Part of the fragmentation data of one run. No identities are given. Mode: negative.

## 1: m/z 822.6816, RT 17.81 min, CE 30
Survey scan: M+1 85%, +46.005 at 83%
strong (>30%): 215.093 393.749 395.672 566.526 762.472 802.136

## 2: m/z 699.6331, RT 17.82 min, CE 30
strong (>30%): 639.607
medium (5-30%): 396.381 397.388 409.388 637.596 638.600
weak (<5%): 253.218 254.222 319.161 353.349 354.344 408.387 603.598 621.596 639.726 640.608

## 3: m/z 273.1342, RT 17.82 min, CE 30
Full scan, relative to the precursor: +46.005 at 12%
strong (>30%): 59.014 87.009 213.077 273.137

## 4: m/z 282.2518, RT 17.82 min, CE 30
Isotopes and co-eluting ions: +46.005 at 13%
strong (>30%): 282.252
medium (5-30%): 60.985 72.095 154.301 184.359

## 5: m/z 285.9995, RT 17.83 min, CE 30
strong (>30%): 59.014
medium (5-30%): 93.922 175.804

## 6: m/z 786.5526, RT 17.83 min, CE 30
strong (>30%): 148.953 281.248 295.264 311.296
medium (5-30%): 140.012 253.217 267.233 296.270 325.311
weak (<5%): 116.973 196.038 270.960 282.252 309.278 471.264 508.348 522.360 633.842

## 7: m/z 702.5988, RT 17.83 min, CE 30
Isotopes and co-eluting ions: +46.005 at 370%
strong (>30%): 79.166 79.311 149.805 168.495 182.921 662.147

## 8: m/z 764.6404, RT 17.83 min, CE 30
strong (>30%): 98.939 127.001 127.041 156.981 157.051 485.574 742.023
medium (5-30%): 83.050 95.053 137.163

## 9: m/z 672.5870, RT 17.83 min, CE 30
strong (>30%): 636.589
medium (5-30%): 321.800 637.598

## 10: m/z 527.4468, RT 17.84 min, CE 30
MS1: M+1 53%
strong (>30%): 527.447
medium (5-30%): 75.077 101.073 430.969

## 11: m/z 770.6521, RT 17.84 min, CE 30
strong (>30%): 144.305 174.523 246.383 258.100 295.265 314.476 420.566 716.916

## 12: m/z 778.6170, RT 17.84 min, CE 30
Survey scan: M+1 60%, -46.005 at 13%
strong (>30%): 87.008 99.046 141.018 173.046 217.889 366.715
medium (5-30%): 143.036 156.995

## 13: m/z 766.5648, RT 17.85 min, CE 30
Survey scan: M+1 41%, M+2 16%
strong (>30%): 100.934 158.975
medium (5-30%): 96.960 101.934 159.068
weak (<5%): 97.066 115.921 129.020

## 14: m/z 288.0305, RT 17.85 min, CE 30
strong (>30%): 59.014
medium (5-30%): 185.963 203.973 227.973
weak (<5%): 169.088 227.191 228.981

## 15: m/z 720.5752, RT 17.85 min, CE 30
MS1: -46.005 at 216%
strong (>30%): 112.985
medium (5-30%): 82.168 82.371 83.025 98.953 105.526 105.657 115.308 154.373 330.445 334.646

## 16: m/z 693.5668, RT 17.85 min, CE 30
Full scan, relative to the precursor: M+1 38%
strong (>30%): 636.594
medium (5-30%): 394.368
weak (<5%): 223.205 254.249 284.260 323.333 368.352 369.339 410.363 588.570 604.568 618.582 636.703

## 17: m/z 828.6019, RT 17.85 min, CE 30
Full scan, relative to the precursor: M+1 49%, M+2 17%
strong (>30%): 100.934 158.975
weak (<5%): 89.024 97.066 101.024 101.934 115.921 159.066 159.976 668.619

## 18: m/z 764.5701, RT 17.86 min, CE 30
strong (>30%): 94.981 98.940 120.843 142.907

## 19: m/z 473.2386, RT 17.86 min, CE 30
strong (>30%): 59.014
medium (5-30%): 282.793

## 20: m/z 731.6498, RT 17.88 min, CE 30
strong (>30%): 671.629
medium (5-30%): 281.249 282.255 385.358 386.366 669.620 670.620
weak (<5%): 199.803 203.914 384.361 403.873 428.407 439.399 604.821

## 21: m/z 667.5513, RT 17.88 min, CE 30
strong (>30%): 337.347 383.353 426.395 438.395 607.587
medium (5-30%): 88.041 241.217 253.217 270.243 364.359 365.350 382.370 408.383 424.379 606.585 632.598 650.611
weak (<5%): 158.976 223.206 224.210 249.223 253.250 265.219 266.249 294.246 302.273 338.346 378.373 390.373 420.380 559.567 575.564 577.578 602.585 636.596 638.611

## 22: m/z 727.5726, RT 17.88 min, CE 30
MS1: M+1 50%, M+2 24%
strong (>30%): 668.620
medium (5-30%): 383.353 426.395 438.395
weak (<5%): 241.219 253.217 270.245 281.248 302.269 337.347 382.370 408.386 650.609

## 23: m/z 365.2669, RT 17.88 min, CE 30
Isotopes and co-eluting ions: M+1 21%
strong (>30%): 283.264
medium (5-30%): 74.878 203.176 221.948 236.753 262.825 365.268

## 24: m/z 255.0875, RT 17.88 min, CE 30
strong (>30%): 87.009

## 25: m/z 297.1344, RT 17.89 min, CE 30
strong (>30%): 59.175 140.043 186.598

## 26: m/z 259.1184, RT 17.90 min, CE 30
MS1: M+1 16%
strong (>30%): 59.014 87.009 99.045 259.120

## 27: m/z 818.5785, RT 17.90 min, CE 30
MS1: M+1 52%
strong (>30%): 148.952
weak (<5%): 139.167 160.596 163.648 210.632 237.675 315.529 336.468 337.388

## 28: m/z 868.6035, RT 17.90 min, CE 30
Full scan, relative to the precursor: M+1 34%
strong (>30%): 267.233 295.265 339.327 786.600
medium (5-30%): 311.296 668.619 787.603
weak (<5%): 140.012 284.825 293.085 325.312 536.373 693.627

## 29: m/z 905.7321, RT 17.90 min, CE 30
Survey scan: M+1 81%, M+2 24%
strong (>30%): 168.043 831.693
medium (5-30%): 832.699
weak (<5%): 140.132 190.133 277.889 830.687

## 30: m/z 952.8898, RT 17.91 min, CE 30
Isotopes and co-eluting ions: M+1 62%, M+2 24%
strong (>30%): 668.619
medium (5-30%): 267.232 281.250 324.885 383.351 669.628 788.601

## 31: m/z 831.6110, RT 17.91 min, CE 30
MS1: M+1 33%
strong (>30%): 100.934 158.975 168.043
medium (5-30%): 101.934 102.932 159.976 234.028 757.615

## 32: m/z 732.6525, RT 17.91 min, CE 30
strong (>30%): 283.264
medium (5-30%): 269.249 278.124 468.326 539.033 672.632

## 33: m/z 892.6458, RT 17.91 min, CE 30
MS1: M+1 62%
strong (>30%): 141.017
medium (5-30%): 101.042 166.863 173.592 228.691 235.528 330.641

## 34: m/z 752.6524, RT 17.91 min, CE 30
strong (>30%): 83.025
medium (5-30%): 92.986 344.343 580.833

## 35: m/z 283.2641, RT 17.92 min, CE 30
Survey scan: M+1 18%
strong (>30%): 283.264
weak (<5%): 201.024

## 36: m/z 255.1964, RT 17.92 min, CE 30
strong (>30%): 255.198
medium (5-30%): 57.034

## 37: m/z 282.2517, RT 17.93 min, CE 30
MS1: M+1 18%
strong (>30%): 282.252
medium (5-30%): 75.898 116.624 119.165 126.187 140.320 156.352 157.508

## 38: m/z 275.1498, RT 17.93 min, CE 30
strong (>30%): 58.748 60.621 68.138 146.451 275.152

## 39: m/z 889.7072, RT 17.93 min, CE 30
strong (>30%): 168.044 815.664 829.690
medium (5-30%): 100.934 162.951 224.028 552.968 614.601 724.838

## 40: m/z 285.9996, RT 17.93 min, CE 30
strong (>30%): 59.014
medium (5-30%): 61.044 125.149

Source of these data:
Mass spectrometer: Thermo Orbitrap ID-X Tribrid
Run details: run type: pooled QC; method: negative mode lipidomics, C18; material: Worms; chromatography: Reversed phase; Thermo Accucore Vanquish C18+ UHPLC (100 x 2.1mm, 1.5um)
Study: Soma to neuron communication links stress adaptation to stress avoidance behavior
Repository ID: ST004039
